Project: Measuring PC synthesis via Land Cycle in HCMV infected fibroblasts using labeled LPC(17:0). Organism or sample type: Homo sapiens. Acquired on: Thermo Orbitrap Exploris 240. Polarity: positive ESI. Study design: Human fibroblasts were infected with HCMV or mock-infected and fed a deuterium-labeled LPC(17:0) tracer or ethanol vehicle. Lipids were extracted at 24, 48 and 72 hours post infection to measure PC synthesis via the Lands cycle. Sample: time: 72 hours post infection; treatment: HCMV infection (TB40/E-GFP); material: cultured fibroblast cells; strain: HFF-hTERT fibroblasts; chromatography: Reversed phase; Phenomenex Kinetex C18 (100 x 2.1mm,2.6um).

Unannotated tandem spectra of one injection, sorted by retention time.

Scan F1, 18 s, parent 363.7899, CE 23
64.0704;100.00% 70.0051;88.75% 125.0514;84.21% 144.9513;75.00% 239.0217;94.58%

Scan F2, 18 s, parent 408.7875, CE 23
212.1883;84.65% 240.2582;100.00% 256.7888;84.04%

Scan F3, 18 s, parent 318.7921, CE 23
69.0537;46.61% 82.0186;43.19% 88.9781;100.00% 133.0108;46.68%

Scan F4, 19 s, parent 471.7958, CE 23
53.9839;70.94% 81.8745;96.98% 285.1398;87.90% 348.1061;84.23% 367.6815;79.42% 400.7236;100.00% 461.0463;86.66%

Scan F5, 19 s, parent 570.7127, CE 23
71.8132;78.22% 78.8693;100.00% 121.6256;87.55% 199.4493;92.58% 251.4290;82.37%

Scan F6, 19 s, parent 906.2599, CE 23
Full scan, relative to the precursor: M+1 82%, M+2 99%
103.0108;44.60% 234.9452;32.10% 239.0954;56.49% 241.2641;33.15% 351.4305;41.85% 355.0694;60.60% 368.9559;33.01% 429.0896;100.00% 473.2542;37.65% 531.0743;43.19%
531.1276;36.96% 737.9222;38.96% 815.2121;39.04% 870.1417;36.87%

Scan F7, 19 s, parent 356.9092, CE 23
52.0498;80.11% 73.6459;92.83% 118.8300;83.12% 125.8012;81.51% 149.4662;81.85% 154.9133;100.00% 166.6705;78.57% 216.3770;78.30% 246.6606;77.70%

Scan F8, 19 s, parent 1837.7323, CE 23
192.1986;68.75% 225.1488;80.96% 238.6476;80.32% 327.1404;83.11% 330.5194;66.06% 407.0547;71.29% 552.1107;72.22% 761.6866;82.23% 937.5601;72.95% 1706.1725;86.13%
1734.5796;100.00%

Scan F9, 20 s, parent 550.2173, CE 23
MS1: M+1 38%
62.0864;81.49% 80.9248;94.53% 92.9269;81.54% 204.2344;86.18% 223.2656;99.51% 231.2791;86.87% 272.1140;82.37% 438.2408;100.00%

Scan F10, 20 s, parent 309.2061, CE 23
59.1805;89.36% 69.0437;88.13% 71.5011;89.16% 88.0261;96.53% 93.8294;87.94% 163.8356;90.77% 272.5493;100.00%

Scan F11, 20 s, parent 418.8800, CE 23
60.0114;23.24% 86.1226;18.92% 91.9346;19.37% 109.8823;19.09% 148.0130;19.52% 160.0038;19.65% 164.8384;19.38% 194.0788;21.00% 203.0854;100.00% 233.0325;23.27%

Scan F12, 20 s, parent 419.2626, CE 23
77.9164;100.00% 100.0736;94.34% 121.0897;89.16% 272.7585;99.66%

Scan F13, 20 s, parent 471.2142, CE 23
102.0818;18.30% 116.0427;18.27% 143.0138;20.29% 310.0073;21.53% 471.2126;100.00%

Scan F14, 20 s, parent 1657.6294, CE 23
335.1500;75.63% 413.7842;89.84% 442.7006;78.86% 605.7067;95.85% 629.0842;83.20% 1472.5818;100.00%

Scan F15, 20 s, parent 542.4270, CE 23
96.0490;98.88% 129.9464;89.84% 166.9270;100.00% 420.0341;95.70%

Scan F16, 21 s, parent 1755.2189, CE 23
182.5822;94.92% 188.1001;93.60% 262.7275;82.23% 271.5914;84.67% 293.4151;85.79% 422.3443;97.75% 438.4716;95.07% 632.5652;94.73% 747.2327;100.00% 855.9453;89.40%
1103.8009;88.28%

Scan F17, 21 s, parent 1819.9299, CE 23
277.4063;88.48% 306.4510;100.00% 597.0222;95.17% 701.3404;90.48% 1545.0468;89.36% 1770.4139;99.61%

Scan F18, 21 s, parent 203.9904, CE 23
114.1016;15.00% 203.9906;100.00%

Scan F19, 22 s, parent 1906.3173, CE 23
251.3955;73.73% 300.5498;74.80% 824.0901;89.01% 835.9129;87.26% 1141.5038;92.87% 1180.9421;100.00%

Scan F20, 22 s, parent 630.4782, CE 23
71.9083;91.89% 245.0672;100.00% 412.1807;94.04% 561.5330;90.58%

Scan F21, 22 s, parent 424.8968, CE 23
134.9079;74.48% 171.0977;77.92% 197.1638;65.33% 215.9936;100.00% 241.2692;78.05% 391.4087;82.58%

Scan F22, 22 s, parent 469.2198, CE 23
118.0229;22.46% 222.0955;25.17% 243.8089;21.39% 270.8704;23.50% 469.2197;100.00%

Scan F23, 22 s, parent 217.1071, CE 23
82.1161;28.88% 82.8719;22.67% 83.8977;26.95% 149.1974;27.20% 217.1069;100.00%

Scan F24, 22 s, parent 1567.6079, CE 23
191.3519;71.29% 454.8967;80.18% 651.0778;100.00% 711.2563;73.83% 910.0908;79.05% 1384.3536;77.78%

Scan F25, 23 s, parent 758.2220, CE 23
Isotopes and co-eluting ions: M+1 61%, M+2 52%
149.0447;9.49% 167.0557;10.01% 221.0849;11.01% 225.0435;8.75% 239.0953;13.33% 281.0512;31.32% 299.0617;100.00% 341.0186;6.36% 355.0702;35.86% 359.0279;30.59%
415.0363;36.30% 429.0887;49.39% 503.1070;50.78% 758.2210;8.95%

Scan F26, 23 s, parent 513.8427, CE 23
67.0432;95.80% 220.7719;88.53% 415.7526;90.28% 418.4105;100.00%

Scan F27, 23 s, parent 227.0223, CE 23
55.2325;100.00% 68.0445;86.60% 79.9295;85.26%

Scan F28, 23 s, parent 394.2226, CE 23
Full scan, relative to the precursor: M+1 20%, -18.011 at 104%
80.9765;89.08% 95.9768;99.54% 287.7944;100.00% 331.4094;93.81%

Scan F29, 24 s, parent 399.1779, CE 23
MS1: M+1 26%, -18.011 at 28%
58.0838;2.39% 88.9778;2.61% 154.0055;2.32% 292.0875;2.60% 324.8925;2.40% 394.8298;2.18% 399.1777;100.00%

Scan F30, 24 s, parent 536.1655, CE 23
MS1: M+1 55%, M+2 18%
102.0744;21.88% 189.2431;20.80% 219.8498;19.15% 280.0666;20.20% 281.0506;35.50% 299.0618;100.00% 395.8438;25.46% 415.0363;41.43%

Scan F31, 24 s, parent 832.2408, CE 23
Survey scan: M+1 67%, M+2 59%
89.8679;8.99% 107.9667;12.57% 145.9800;9.59% 221.0844;11.29% 239.0953;13.39% 281.0516;10.55% 290.1543;9.80% 299.0620;35.16% 300.9983;8.58% 355.0701;100.00%
364.0756;8.98% 407.3513;9.28% 415.0362;18.99% 556.9427;10.13%

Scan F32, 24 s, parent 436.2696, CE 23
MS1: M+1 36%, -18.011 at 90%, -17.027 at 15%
67.1158;98.54% 67.2076;97.75% 73.3165;77.78% 75.3322;100.00% 141.2257;77.25%

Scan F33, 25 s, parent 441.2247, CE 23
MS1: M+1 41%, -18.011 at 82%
78.0515;4.15% 151.9304;3.73% 209.0851;3.82% 441.2243;100.00%

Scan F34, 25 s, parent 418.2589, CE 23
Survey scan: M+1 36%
77.9286;100.00% 251.9040;87.50% 270.3333;86.43% 386.9246;90.58% 413.8140;92.68%

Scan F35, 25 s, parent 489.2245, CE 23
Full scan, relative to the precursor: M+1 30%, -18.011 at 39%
77.0300;7.13% 93.9649;6.68% 94.0796;7.94% 126.0296;8.73% 131.9823;6.93% 154.8554;7.25% 238.7446;7.39% 287.8708;6.94% 307.9738;7.62% 404.1837;8.79%
489.2249;100.00%

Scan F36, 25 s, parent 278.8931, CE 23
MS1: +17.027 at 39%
80.0683;86.75% 166.8722;68.79% 262.7405;100.00%

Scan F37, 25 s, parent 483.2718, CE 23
89.9669;100.00% 221.8540;97.66% 427.1314;92.82% 466.0180;87.89%

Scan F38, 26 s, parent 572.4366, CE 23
70.9071;100.00% 83.0170;79.64% 130.9858;70.17% 248.8212;92.63% 492.0984;93.16% 522.9489;77.49%

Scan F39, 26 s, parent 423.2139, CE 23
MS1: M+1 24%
81.0659;7.67% 88.9780;8.40% 122.9906;7.73% 292.7271;8.56% 357.9214;8.54% 383.0895;8.39% 423.2143;100.00%

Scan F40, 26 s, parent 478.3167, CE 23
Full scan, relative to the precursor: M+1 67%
103.0012;76.32% 107.8525;85.60% 121.1296;77.83% 123.8634;72.95% 192.9452;100.00% 240.2086;81.74% 251.7819;87.45%

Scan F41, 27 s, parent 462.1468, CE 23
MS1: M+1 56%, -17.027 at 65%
51.9604;94.53% 54.4595;96.68% 62.3255;94.82% 83.5904;100.00% 142.5703;98.44% 212.0387;85.11% 352.5642;86.72%

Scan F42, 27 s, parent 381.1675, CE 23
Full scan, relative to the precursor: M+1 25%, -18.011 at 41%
66.0829;5.64% 202.8658;4.95% 268.1683;5.78% 354.3919;5.58% 381.1672;100.00%

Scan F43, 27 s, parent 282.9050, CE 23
82.0389;100.00% 83.8819;79.64% 124.0016;83.50% 155.8472;75.73% 172.9303;96.68%

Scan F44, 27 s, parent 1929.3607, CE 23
182.1591;81.20% 228.9533;79.35% 245.5346;78.76% 298.4225;86.57% 311.3201;76.42% 417.8971;76.56% 530.7100;79.79% 599.3205;83.69% 831.6699;82.81% 908.2626;82.47%
1088.9353;84.77% 1346.2001;84.96% 1410.2211;84.47% 1465.0737;100.00%

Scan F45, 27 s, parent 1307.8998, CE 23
168.0156;87.30% 168.8303;90.92% 228.9345;100.00% 1117.2917;91.06%

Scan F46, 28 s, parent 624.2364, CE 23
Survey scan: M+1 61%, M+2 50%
291.3000;87.60% 295.1043;100.00% 383.8147;69.43% 398.8644;68.95% 587.2631;82.47%

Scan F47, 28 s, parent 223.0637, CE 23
67.5158;12.61% 86.7275;15.48% 95.6265;12.87% 98.5139;18.02% 118.3268;12.56% 118.4603;12.29% 123.8850;12.66% 128.6113;12.99% 223.0636;100.00%

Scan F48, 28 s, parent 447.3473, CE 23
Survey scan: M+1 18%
73.9554;45.41% 123.0825;56.45% 136.9267;46.95% 202.0656;100.00% 266.8060;49.66% 366.9162;47.80% 417.8969;50.83%

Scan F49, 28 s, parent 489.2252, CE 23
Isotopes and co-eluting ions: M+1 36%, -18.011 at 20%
67.0549;79.25% 283.6895;86.77% 293.8666;91.50% 346.0013;100.00% 353.7429;91.65%

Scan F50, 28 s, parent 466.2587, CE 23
69.0403;92.77% 214.9844;93.90% 232.0232;100.00% 362.7169;96.24%

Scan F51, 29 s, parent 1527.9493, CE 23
186.9286;80.76% 205.4259;86.62% 251.3419;95.36% 310.9411;82.81% 344.0224;80.96% 698.1646;94.24% 845.4579;100.00% 1154.7236;95.75% 1170.7089;94.43% 1182.1797;87.99%

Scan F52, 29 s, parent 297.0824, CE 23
55.9370;99.61% 61.9447;100.00% 102.9755;83.87% 129.1287;92.29% 164.1437;92.29%

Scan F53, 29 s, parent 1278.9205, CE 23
142.9287;81.10% 345.2008;100.00% 367.9616;88.38% 384.3817;99.71% 907.4878;89.84%

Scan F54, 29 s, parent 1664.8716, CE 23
304.8377;100.00% 415.2111;95.36% 525.0372;91.60% 533.3312;99.66% 734.4254;89.79% 1224.5476;99.07%

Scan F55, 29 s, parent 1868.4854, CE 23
170.4846;60.55% 171.6230;63.96% 416.6753;68.31% 481.9248;66.41% 663.3403;74.22% 1106.3733;74.27% 1658.9541;100.00%

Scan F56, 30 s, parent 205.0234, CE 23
46.0469;8.89% 78.0213;8.01% 88.9781;12.21% 102.0767;8.31% 205.0232;100.00%

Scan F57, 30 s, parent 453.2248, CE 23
122.9196;26.44% 163.1224;29.03% 293.7787;23.12% 377.6684;34.08% 437.9792;23.95% 453.2250;100.00%

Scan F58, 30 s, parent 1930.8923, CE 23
155.3786;78.22% 227.0635;79.83% 247.9449;75.24% 282.4511;77.69% 326.4524;77.34% 365.4398;86.38% 534.1925;90.23% 1784.4512;100.00%

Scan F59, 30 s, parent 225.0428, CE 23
50.9895;27.37% 62.0867;26.17% 76.0611;24.76% 222.8907;27.74% 225.0434;100.00%

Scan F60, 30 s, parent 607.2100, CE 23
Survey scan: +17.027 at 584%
98.1303;85.35% 251.9469;83.45% 253.9203;81.79% 327.6982;100.00% 343.3416;87.40%

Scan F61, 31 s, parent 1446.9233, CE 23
189.4197;88.67% 245.3825;91.46% 625.4684;100.00%

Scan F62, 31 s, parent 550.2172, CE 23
110.9203;100.00% 115.8832;78.37% 147.8467;78.27% 191.9831;96.29% 214.2335;80.81% 313.7045;84.33% 430.0132;92.43%

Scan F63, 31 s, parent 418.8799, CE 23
50.6323;86.57% 99.6079;94.97% 102.7707;100.00% 112.6546;86.87% 151.0330;92.77% 380.8101;98.63%

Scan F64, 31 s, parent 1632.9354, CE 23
191.5739;84.52% 284.4014;81.05% 351.9950;89.70% 362.1747;83.64% 375.3602;94.34% 418.9183;84.18% 613.8970;87.11% 619.3458;79.15% 733.8404;100.00% 782.4673;95.61%
790.8315;87.65% 1075.7670;87.65%

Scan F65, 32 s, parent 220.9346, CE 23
65.9587;26.50% 90.9767;100.00% 110.9271;26.10%

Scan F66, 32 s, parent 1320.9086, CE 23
194.9634;72.85% 277.3048;71.63% 312.8973;81.64% 394.8231;75.63% 412.0163;74.56% 569.8986;100.00% 1164.5671;74.56%

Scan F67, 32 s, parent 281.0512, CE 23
55.1279;91.85% 56.6062;89.31% 60.4453;80.57% 73.2359;92.82% 75.9875;92.19% 113.7256;82.28% 155.6303;85.01% 157.6333;83.74% 167.7844;93.26% 176.4405;89.55%
232.3579;84.62% 255.4981;100.00% 272.8863;80.13% 281.0509;97.41%

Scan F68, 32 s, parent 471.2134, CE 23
61.8855;18.53% 119.0305;20.61% 121.8458;19.80% 211.9626;20.47% 244.8842;18.91% 258.8665;18.91% 272.0309;20.42% 311.3646;19.32% 314.3919;18.66% 386.0052;22.85%
471.2150;100.00%

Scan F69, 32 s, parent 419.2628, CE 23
65.9014;95.07% 106.9800;89.21% 186.8539;99.22% 332.7903;100.00% 383.0997;96.44%

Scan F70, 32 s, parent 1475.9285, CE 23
265.1522;76.71% 316.3833;96.63% 928.4483;99.71% 955.4084;98.19% 1115.5925;100.00% 1177.5802;88.62% 1305.6729;99.80%

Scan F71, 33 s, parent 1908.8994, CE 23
152.4307;86.47% 164.4522;91.65% 173.1732;84.47% 184.6840;91.02% 185.1306;84.18% 192.0233;90.97% 223.8554;100.00% 223.8806;90.92% 241.4492;98.39% 461.6769;89.11%
656.1079;91.21% 769.3539;89.75% 880.7659;94.48%

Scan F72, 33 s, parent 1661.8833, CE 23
159.1364;95.41% 161.6362;81.15% 205.8524;91.26% 242.0895;90.92% 242.1085;85.60% 267.3618;86.82% 292.0477;89.45% 360.6164;85.40% 435.4372;100.00% 467.5684;85.55%
617.2986;82.47% 714.2504;86.96% 1192.7767;93.70% 1293.5575;84.52%

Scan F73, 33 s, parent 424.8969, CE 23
100.0970;100.00% 300.2843;96.53%

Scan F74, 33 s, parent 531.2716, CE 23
63.9120;30.62% 98.1076;31.13% 121.0263;24.78% 127.0304;36.16% 129.1353;29.10% 213.2620;30.79% 531.2707;100.00%

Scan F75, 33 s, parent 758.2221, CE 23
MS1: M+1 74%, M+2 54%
167.0552;9.71% 221.0847;13.35% 225.0427;9.24% 239.0953;19.06% 281.0515;26.61% 295.1039;7.93% 299.0619;100.00% 341.0170;8.48% 355.0697;46.73% 359.0283;35.01%
415.0370;48.56% 429.0888;77.39% 503.1076;63.33% 758.2191;10.14%

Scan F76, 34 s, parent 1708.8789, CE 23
151.0105;92.68% 170.5471;98.24% 183.0823;85.74% 221.6170;89.55% 251.1589;90.14% 323.1556;82.08% 327.2501;84.13% 401.0967;89.55% 569.2935;97.75% 734.4233;86.91%
853.9008;96.58% 1224.0350;100.00% 1225.9950;99.80% 1406.3208;96.39%

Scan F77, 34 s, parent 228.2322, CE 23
53.4363;14.49% 59.1039;13.87% 125.0646;14.38% 203.0705;14.67% 206.4179;14.26% 228.2320;100.00%

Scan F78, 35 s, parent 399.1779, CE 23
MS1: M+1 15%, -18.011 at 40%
79.2916;2.64% 92.6928;2.45% 100.9839;2.35% 106.5721;2.40% 112.4103;2.65% 134.2396;2.54% 134.7337;2.33% 174.5117;2.84% 281.7005;2.59% 399.1776;100.00%

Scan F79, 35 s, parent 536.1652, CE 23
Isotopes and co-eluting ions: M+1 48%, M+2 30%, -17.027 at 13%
110.9045;24.77% 124.9808;23.61% 190.2159;25.93% 241.9086;25.29% 281.0526;35.01% 299.0621;100.00% 415.0371;56.35% 492.1718;24.61% 503.1052;55.81%

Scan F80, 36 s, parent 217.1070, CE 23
49.9034;15.55% 75.1026;18.41% 142.9748;18.12% 155.0700;32.28% 182.0777;18.30% 203.0853;96.73% 217.1067;100.00%

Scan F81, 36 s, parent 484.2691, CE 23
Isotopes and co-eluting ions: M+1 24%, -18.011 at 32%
52.9325;36.67% 88.9783;43.51% 115.1430;38.43% 228.8822;36.21% 234.0724;33.79% 484.2755;100.00%

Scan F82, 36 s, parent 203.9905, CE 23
81.0360;13.79% 81.9674;13.62% 95.8954;13.31% 110.0062;15.44% 114.9763;12.52% 189.7908;15.62% 201.1008;16.08% 203.9907;100.00%

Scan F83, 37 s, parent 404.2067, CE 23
182.0131;60.06% 202.0657;100.00% 264.8266;72.51% 296.9754;58.35%

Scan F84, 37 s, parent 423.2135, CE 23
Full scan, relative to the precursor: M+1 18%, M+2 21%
51.9490;8.21% 54.0553;7.67% 66.9950;8.04% 423.2138;100.00%

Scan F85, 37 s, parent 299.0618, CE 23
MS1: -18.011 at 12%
119.8846;51.78% 172.9277;53.49% 175.1311;45.78% 268.2049;64.26% 299.0631;100.00%

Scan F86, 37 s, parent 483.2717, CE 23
111.0091;11.13% 157.0691;11.78% 203.0853;58.30% 256.3008;13.00% 353.3867;14.87% 483.2711;100.00%

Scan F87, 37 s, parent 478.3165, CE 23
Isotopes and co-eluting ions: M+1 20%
63.0726;76.95% 80.9432;82.42% 81.9551;100.00% 104.0287;82.03% 145.1063;83.94% 203.7595;87.26% 251.0321;78.32% 267.0809;68.75% 280.7304;85.30% 300.7537;81.15%

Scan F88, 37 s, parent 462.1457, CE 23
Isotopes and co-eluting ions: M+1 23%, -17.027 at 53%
103.1097;63.92% 202.0658;100.00% 235.8475;66.50% 260.2511;72.31% 278.7627;61.96% 314.7876;67.14% 423.0901;68.16%

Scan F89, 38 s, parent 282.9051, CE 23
195.1316;100.00%

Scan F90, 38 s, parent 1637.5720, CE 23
153.0237;82.91% 159.9748;77.83% 175.3328;81.25% 226.6816;97.75% 287.2056;87.40% 287.2285;89.01% 375.4247;83.01% 441.3679;85.45% 700.3397;89.16% 745.7391;83.20%
983.4414;90.53% 1480.9706;90.72% 1610.5465;100.00%

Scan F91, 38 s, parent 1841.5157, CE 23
271.0717;86.13% 290.7527;80.62% 298.8993;74.95% 313.8166;82.13% 390.9527;81.25% 461.5025;83.69% 612.0563;96.44% 781.3630;85.94% 1169.7393;100.00%
